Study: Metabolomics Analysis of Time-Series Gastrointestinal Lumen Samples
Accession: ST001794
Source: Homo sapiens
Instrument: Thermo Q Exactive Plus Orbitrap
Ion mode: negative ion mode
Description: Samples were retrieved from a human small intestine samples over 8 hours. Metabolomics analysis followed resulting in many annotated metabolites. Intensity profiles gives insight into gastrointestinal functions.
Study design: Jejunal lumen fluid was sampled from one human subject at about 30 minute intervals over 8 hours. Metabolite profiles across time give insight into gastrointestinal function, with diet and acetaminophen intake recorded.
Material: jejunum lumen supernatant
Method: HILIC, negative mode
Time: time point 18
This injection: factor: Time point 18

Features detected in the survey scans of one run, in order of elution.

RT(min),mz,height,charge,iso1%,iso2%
2.23,85.0027,9.9e4,-,-,-
2.23,214.8785,9.1e4,-,-,-
2.24,221.8733,4.6e5,-,-,-
2.24,240.9008,1.4e5,-,-,-
2.24,250.8905,1.0e5,-,-,-
2.24,248.9206,5.9e5,-,-,-
2.24,144.9218,4.4e5,1,2,-
2.24,245.8936,3.1e5,-,-,-
2.24,65.0129,2.8e5,1,5,-
2.24,161.9120,2.7e5,-,-,-
2.24,196.8516,1.9e5,-,-,-
2.24,136.8899,1.9e5,-,-,-
2.24,251.0113,1.7e5,2,25,-
2.24,116.0237,1.3e5,-,-,-
2.24,153.8669,1.2e5,-,-,-
2.24,225.8686,7.7e4,-,-,-
2.24,193.0339,7.5e4,-,-,-
2.24,223.8710,3.4e5,-,-,-
2.24,248.8924,2.3e5,-,-,-
2.25,63.9910,1.4e5,-,-,-
2.25,75.0071,8.7e4,-,-,-
2.25,62.9838,8.3e4,-,-,-
2.25,89.0227,3.6e5,-,-,-
2.26,116.9268,2.9e5,-,-,-
2.26,85.0027,1.1e5,-,-,-
2.26,204.9306,1.0e5,-,-,-
2.27,159.8851,1.2e5,-,-,-
2.27,316.9197,7.6e4,-,-,-
2.29,144.9217,4.7e5,-,-,-
2.29,186.9042,8.4e4,-,-,-
2.29,134.8929,5.6e5,-,-,-
2.29,89.0227,3.3e5,-,-,-
2.29,241.8977,9.4e4,-,-,-
2.30,112.9842,2.5e5,-,-,-
2.30,63.9910,1.2e5,-,-,-
2.31,288.0574,1.6e5,1,12,-
2.31,312.9736,1.5e5,-,-,-
2.31,116.9268,2.9e5,-,-,-
2.31,197.0665,2.3e5,-,-,-
2.31,226.0586,1.2e5,-,-,-
2.32,140.9843,8.3e4,-,-,-
2.32,226.0648,6.5e5,1,9,-
2.33,132.8662,3.6e5,-,-,-
2.33,144.0649,1.3e5,-,-,-
2.34,119.9453,1.1e5,-,-,-
2.36,216.9798,5.4e5,1,8,5
2.36,112.9839,3.9e5,-,-,-
2.36,89.0227,3.7e5,-,-,-
2.37,121.9423,9.7e4,-,-,-
2.37,119.9453,2.7e5,-,-,-
2.38,92.9263,1.6e5,-,-,-
2.38,98.9375,9.5e4,-,-,-
2.39,89.0228,4.9e5,-,-,-
2.39,134.8932,1.2e5,-,-,-
2.39,119.9453,2.4e5,-,-,-
2.40,87.0071,7.3e4,-,-,-
2.41,112.9839,4.5e5,-,-,-
2.42,92.9263,2.5e5,-,-,-
2.42,147.0282,1.2e5,1,7,-
2.42,193.0340,7.2e4,-,-,-
2.42,94.9234,1.6e5,-,-,-
2.42,85.0027,9.2e4,-,-,-
2.42,183.0051,7.7e4,-,-,-
2.44,117.0540,2.6e5,-,-,-
2.44,112.9839,4.6e5,-,-,-
2.44,193.0889,9.1e4,1,10,-
2.44,211.0459,2.8e5,1,10,-
2.45,119.9453,1.6e5,-,-,-
2.45,201.0390,1.1e5,-,-,-
2.46,144.9218,5.5e5,-,-,-
2.46,92.9263,2.7e5,-,-,-
2.46,171.0105,2.3e5,1,9,8
2.46,132.8662,3.7e5,-,-,-
2.47,102.9551,9.2e4,-,-,-
2.48,129.0540,3.3e5,-,-,-
2.48,98.9375,9.2e4,-,-,-
2.48,92.9264,2.6e5,-,-,-
2.49,119.9453,1.3e5,-,-,-
2.49,117.0540,2.3e5,-,-,-
2.49,116.9268,4.0e5,-,-,-
2.49,132.8662,3.6e5,-,-,-
2.49,92.9263,2.8e5,-,-,-
2.50,112.9839,4.7e5,-,-,-
2.50,129.0540,3.4e5,-,-,-
2.50,161.0439,2.0e5,-,-,-
2.52,65.0129,2.5e5,-,-,-
2.52,85.0027,9.7e4,-,-,-
2.52,144.0649,8.2e4,-,-,-
2.53,94.9234,2.0e5,-,-,-
2.53,134.8930,1.3e5,-,-,-
2.53,102.9551,8.8e4,-,-,-
2.53,144.9218,5.3e5,-,-,-
2.54,129.0540,3.7e5,-,-,-
2.54,132.8662,3.6e5,-,-,-
2.54,98.9375,9.4e4,-,-,-
2.54,432.3101,1.1e5,-,-,-
2.55,116.9192,1.4e5,-,-,-
2.55,129.0540,3.8e5,-,-,-
2.55,167.0334,1.0e5,1,11,-
2.55,108.0200,9.6e4,-,-,-
2.57,89.0228,4.1e5,-,-,-
2.57,92.9264,2.4e5,-,-,-
2.58,112.9839,4.6e5,-,-,-
2.58,98.9375,8.9e4,-,-,-
2.60,112.9839,4.5e5,-,-,-
2.60,214.1311,8.1e4,1,14,-
2.61,116.9268,3.9e5,-,-,-
2.62,112.9840,4.7e5,-,-,-
2.62,94.9234,1.7e5,-,-,-
2.62,140.9844,1.0e5,-,-,-
2.62,98.9375,9.0e4,-,-,-
2.63,112.9839,4.6e5,-,-,-
2.63,132.8661,3.7e5,-,-,-
2.63,158.0806,2.2e5,-,-,-
2.64,102.9551,8.9e4,-,-,-
2.65,132.8662,4.0e5,-,-,-
2.65,129.0540,3.2e5,-,-,-
2.65,158.0806,2.0e5,1,9,-
2.65,219.0497,7.8e4,-,-,-
2.65,121.0278,7.6e4,-,-,-
2.66,92.9265,2.4e5,-,-,-
2.66,112.9839,4.6e5,-,-,-
2.66,515.3028,4.1e5,1,33,5
2.67,134.8929,1.3e5,-,-,-
2.70,144.9218,5.6e5,-,-,-
2.70,116.9268,3.9e5,-,-,-
2.70,84.0074,2.5e5,1,4,-
2.70,117.0540,1.2e5,-,-,-
2.70,65.0129,2.7e5,-,-,-
2.70,85.0027,9.7e4,-,-,-
2.71,92.9264,2.7e5,-,-,-
2.71,134.8930,1.4e5,-,-,-
2.71,96.9584,1.2e5,-,-,-
2.71,116.0237,1.2e5,1,9,-
2.71,252.0842,7.4e4,-,-,-
2.73,185.0997,2.2e5,1,6,-
2.73,239.0583,7.4e4,-,-,-
2.74,220.0733,8.7e4,1,12,35
2.74,116.9268,3.8e5,-,-,-
2.74,242.0553,7.6e4,-,-,-
2.74,89.0228,4.2e5,-,-,-
2.74,138.0180,7.6e4,-,-,-
2.76,132.8662,3.7e5,-,-,-
2.77,94.9234,1.6e5,-,-,-
2.78,144.9218,5.7e5,-,-,-
2.78,74.0231,9.9e4,-,-,-
2.78,61.9868,6.2e5,-,-,-
2.78,116.9268,4.0e5,-,-,-
2.79,138.0180,7.6e4,-,-,-
2.80,202.1070,2.0e5,-,-,-
2.80,134.8929,1.3e5,-,-,-
2.80,85.0027,1.1e5,-,-,-
2.80,94.9234,1.8e5,-,-,-
2.80,197.8065,7.9e4,-,-,-
2.81,112.9839,4.8e5,-,-,-
2.81,250.0241,1.2e5,1,13,38
2.81,74.0231,1.1e5,-,-,-
2.81,260.0529,9.9e4,1,11,-
2.81,213.8784,7.2e4,-,-,-
2.81,131.0333,1.9e5,-,-,-
2.81,94.9234,1.6e5,-,-,-
2.81,116.9192,1.2e5,-,-,-
2.82,132.8662,4.0e5,-,-,-
2.83,89.0228,4.5e5,-,-,-
2.83,228.0420,8.0e4,-,-,-
2.85,132.8662,3.8e5,-,-,-
2.85,116.9268,3.7e5,-,-,-
2.85,75.0071,8.2e4,-,-,-
2.86,103.0384,1.6e5,-,-,-
2.86,102.9551,8.1e4,-,-,-
2.87,105.0156,7.4e4,-,-,-
2.87,144.9218,5.9e5,-,-,-
2.87,140.9844,1.2e5,-,-,-
2.88,94.9234,1.6e5,-,-,-
2.88,87.0435,8.6e4,-,-,-
2.88,92.9264,2.5e5,-,-,-
2.88,119.9453,9.7e4,-,-,-
2.89,96.9584,1.2e5,-,-,-
2.89,173.8273,8.0e4,-,-,-
2.89,144.9218,6.1e5,-,-,-
2.89,169.8324,6.0e5,-,-,-
2.89,171.8299,3.0e5,-,-,-
2.89,94.9234,1.8e5,-,-,-
2.90,221.9015,2.0e5,-,-,-
2.90,98.9375,1.1e5,-,-,-
2.90,177.9114,7.9e4,-,-,-
2.90,223.8987,7.1e4,-,-,-
2.91,119.0304,3.5e5,-,-,-
2.91,87.0435,3.2e5,1,5,-
2.91,130.0492,1.4e5,-,-,-
2.92,85.0027,1.0e5,-,-,-
2.92,197.0080,8.1e4,-,-,-
2.92,139.0366,7.3e4,-,-,-
2.92,118.0341,7.2e4,-,-,-
2.93,195.0123,1.6e5,-,-,-
2.93,102.9551,1.2e5,-,-,-
2.93,230.0113,7.5e4,-,-,-
2.93,130.0493,4.0e5,1,6,-
2.93,173.9610,1.3e5,-,-,-
2.93,240.9996,1.1e5,-,-,-
2.93,68.9941,7.7e4,-,-,-
2.94,117.0540,2.8e5,1,7,-
2.94,117.0175,1.6e5,-,-,-
2.94,75.0071,1.3e5,-,-,-
2.94,117.9270,1.1e5,-,-,-
2.94,98.9052,1.1e5,-,-,-
2.94,129.0540,1.1e5,-,-,-
2.94,94.9790,7.4e4,-,-,-
2.94,140.9844,1.9e5,-,-,-
2.94,229.9359,7.4e4,-,-,-
2.94,326.1864,7.3e4,-,-,-
2.95,311.1675,4.3e5,1,19,5
2.95,101.9321,3.3e5,-,-,-
2.95,263.0220,1.4e5,1,14,-
2.95,96.9584,1.4e5,-,-,-
2.95,121.0278,1.2e5,1,10,-
2.95,172.9564,1.2e5,-,-,-
2.95,138.0180,9.3e4,-,-,-
2.95,87.0071,1.7e5,-,-,-
2.95,258.0193,1.0e5,2,24,-
2.95,232.9234,9.0e4,-,-,-
2.95,293.1765,8.2e4,1,20,-
2.96,132.8662,4.1e5,-,-,-
2.96,204.0652,3.4e5,-,-,-
2.96,193.0604,2.0e5,1,14,-
2.96,98.9375,1.4e5,-,-,-
2.96,235.9074,9.3e4,-,-,-
2.96,85.0027,1.2e5,-,-,-
2.96,145.0490,1.1e5,-,-,-
2.97,115.0132,1.3e5,-,-,-
2.97,182.0807,5.6e5,1,10,-
2.97,325.1830,4.1e5,-,-,-
2.97,84.0075,3.0e5,-,-,-
2.97,96.9584,2.0e5,-,-,-
2.97,265.1469,2.0e5,-,-,-
2.97,568.2930,1.9e5,1,30,-
2.97,203.0718,1.8e5,1,8,23
2.97,189.0561,1.7e5,-,-,-
2.97,297.1517,1.7e5,1,17,-
2.97,232.9301,1.4e5,-,-,-
2.97,111.0053,1.3e5,-,-,-
2.97,129.9347,9.4e4,-,-,-
2.97,242.1750,7.4e4,-,-,-
2.98,182.0443,4.5e5,-,-,-
2.98,187.9403,4.1e5,-,-,-
2.98,99.9241,1.1e5,-,-,-
2.98,138.9859,1.1e5,-,-,-
2.98,145.9219,8.2e4,-,-,-
2.98,173.9246,1.4e5,-,-,-
2.98,102.9551,1.4e5,-,-,-
2.98,165.0177,3.0e5,-,-,-
2.98,165.0401,2.5e5,1,7,-
2.98,115.0191,1.5e5,-,-,-
2.99,129.0348,1.7e5,-,-,-
2.99,196.0237,8.5e4,-,-,-
3.00,85.0027,1.3e5,-,-,-
3.00,111.0054,1.3e5,-,-,-
3.00,138.9859,1.1e5,-,-,-
3.01,134.8929,2.3e5,-,-,-
3.01,92.9263,2.1e5,-,-,-
3.01,107.0112,1.1e5,-,-,-
3.01,132.8662,4.1e5,-,-,-
3.01,109.0069,8.3e4,-,-,-
3.01,142.9772,7.4e4,-,-,-
3.02,102.9552,1.1e5,-,-,-
3.02,177.9115,7.4e4,-,-,-
3.03,92.9263,2.6e5,-,-,-
3.03,221.9015,2.0e5,-,-,-
3.03,94.9234,1.7e5,-,-,-
3.03,174.9627,1.5e5,-,-,-
3.03,213.8784,7.3e4,-,-,-
3.03,112.9839,5.9e5,-,-,-
3.03,153.0139,1.1e5,-,-,-
3.03,159.9375,9.7e4,-,-,-
3.03,129.0348,8.9e4,-,-,-
3.03,152.0175,8.2e4,-,-,-
3.04,144.9218,6.3e5,-,-,-
3.04,169.8325,5.9e5,-,-,-
3.04,167.8351,5.1e5,-,-,-
3.04,89.0228,4.4e5,-,-,-
3.04,160.9339,3.6e5,-,-,-
3.04,116.9192,1.5e5,-,-,-
3.04,94.9234,1.6e5,-,-,-
3.05,133.9903,2.4e5,-,-,-
3.06,144.9218,6.2e5,-,-,-
3.06,89.0228,4.1e5,-,-,-
3.06,116.9269,3.9e5,-,-,-
3.06,92.9264,2.4e5,-,-,-
3.06,133.9900,2.3e5,-,-,-
3.07,65.0129,2.3e5,-,-,-
3.07,144.9218,5.9e5,-,-,-
3.07,103.0385,4.3e5,-,-,-
3.08,134.0594,1.3e5,-,-,-
3.08,89.0228,3.7e5,-,-,-
3.09,132.8662,3.8e5,-,-,-
3.09,92.9264,2.3e5,-,-,-
3.09,133.9901,2.2e5,-,-,-
3.09,94.9234,1.5e5,-,-,-
3.09,173.8274,7.9e4,-,-,-
3.09,65.0129,3.2e5,-,-,-
3.10,246.0372,1.6e5,1,12,-
3.10,98.9375,9.9e4,-,-,-
3.11,112.9839,4.8e5,-,-,-
3.11,89.0228,4.3e5,-,-,-
3.11,140.9843,9.8e4,-,-,-
3.11,135.0089,9.5e4,-,-,-
3.11,89.0035,9.4e4,-,-,-
3.12,236.0083,2.3e5,-,-,-
3.12,214.0263,7.7e4,1,15,-
3.12,112.9839,4.5e5,-,-,-
3.12,238.0054,7.2e4,1,15,-
3.13,144.9218,6.0e5,-,-,-
3.13,98.9375,9.9e4,-,-,-
3.14,116.9192,1.5e5,-,-,-
3.14,222.0566,7.6e4,-,-,-
3.14,140.9842,1.1e5,-,-,-
3.14,105.0155,1.0e5,-,-,-
3.14,116.9268,3.6e5,-,-,-
3.15,116.9269,3.5e5,-,-,-
3.16,89.0035,8.8e4,-,-,-
3.16,144.9218,5.6e5,-,-,-
3.16,132.8662,3.6e5,-,-,-
3.17,138.0180,7.3e4,-,-,-
3.17,84.0076,1.5e5,-,-,-
3.19,84.0075,2.2e5,-,-,-
3.19,112.9839,4.6e5,-,-,-
3.19,116.9192,1.3e5,-,-,-
3.20,134.8930,1.3e5,-,-,-
3.20,144.9218,5.7e5,-,-,-
3.20,92.9264,2.8e5,-,-,-
3.21,112.9839,4.7e5,-,-,-
3.21,94.9234,1.9e5,-,-,-
3.21,140.9843,1.0e5,-,-,-
3.22,119.9453,1.2e5,-,-,-
3.22,105.0160,8.6e4,-,-,-
3.22,132.8662,3.6e5,-,-,-
3.22,92.9264,3.1e5,-,-,-
3.23,190.0528,3.8e5,-,-,-
3.23,115.0384,2.0e5,-,-,-
3.23,102.9551,8.8e4,-,-,-
3.23,89.0228,4.3e5,-,-,-
3.23,98.9375,1.0e5,-,-,-
3.24,144.9218,5.9e5,-,-,-
3.24,116.9268,3.5e5,-,-,-
3.25,105.0156,8.1e4,-,-,-
3.25,116.9192,1.3e5,-,-,-
3.25,61.9868,5.7e5,-,-,-
3.28,112.9839,4.8e5,-,-,-
3.30,102.9551,9.4e4,-,-,-
3.30,144.9218,5.7e5,-,-,-
3.30,264.0867,1.2e5,-,-,-
3.31,140.9842,9.7e4,-,-,-
3.31,140.9843,1.0e5,-,-,-
3.32,116.9268,3.7e5,-,-,-
3.32,98.9375,9.0e4,-,-,-
3.33,132.8662,3.5e5,-,-,-
3.33,89.0035,7.7e4,-,-,-
3.34,89.0228,4.0e5,-,-,-
3.34,116.9192,1.2e5,-,-,-
3.34,87.0071,7.6e4,-,-,-
3.34,138.0180,7.4e4,-,-,-
3.34,153.0401,1.7e5,-,-,-
3.36,84.0074,2.3e5,-,-,-
3.36,144.9218,5.7e5,-,-,-
3.36,132.8662,3.5e5,-,-,-
3.36,240.1379,2.6e5,1,11,-
3.36,254.0051,1.3e5,-,-,-
3.38,153.0402,1.9e5,1,6,-
3.38,144.9218,5.4e5,-,-,-
3.38,96.9584,1.4e5,-,-,-
3.38,89.0228,4.0e5,-,-,-
3.39,94.9234,1.2e5,-,-,-
3.40,92.9265,1.8e5,-,-,-
3.41,132.8662,3.5e5,-,-,-
3.41,92.9264,2.1e5,-,-,-
3.41,94.9234,1.3e5,-,-,-
3.41,119.9453,8.5e4,-,-,-
3.41,116.9269,3.7e5,-,-,-
3.41,85.0027,1.0e5,-,-,-
3.41,98.9375,9.9e4,-,-,-
3.42,89.0228,4.3e5,-,-,-
3.43,152.0337,1.3e5,-,-,-
3.44,116.9192,1.5e5,-,-,-
3.45,144.9218,5.6e5,-,-,-
3.45,94.9234,1.2e5,-,-,-
3.45,116.9269,3.6e5,-,-,-
3.48,116.9268,3.5e5,-,-,-
3.48,85.0027,1.1e5,-,-,-
3.49,144.9218,5.5e5,-,-,-
3.49,188.0913,5.5e5,1,9,-
3.49,89.0228,4.1e5,-,-,-
3.51,140.9844,9.9e4,-,-,-
3.53,112.9841,4.4e5,-,-,-
3.54,116.9192,1.3e5,-,-,-
3.56,144.9218,5.8e5,-,-,-
3.58,112.9840,4.3e5,-,-,-
3.58,254.0790,1.0e5,1,11,34
3.58,98.9375,1.0e5,-,-,-
3.59,132.8662,3.4e5,-,-,-
3.59,515.3027,1.8e5,1,29,6
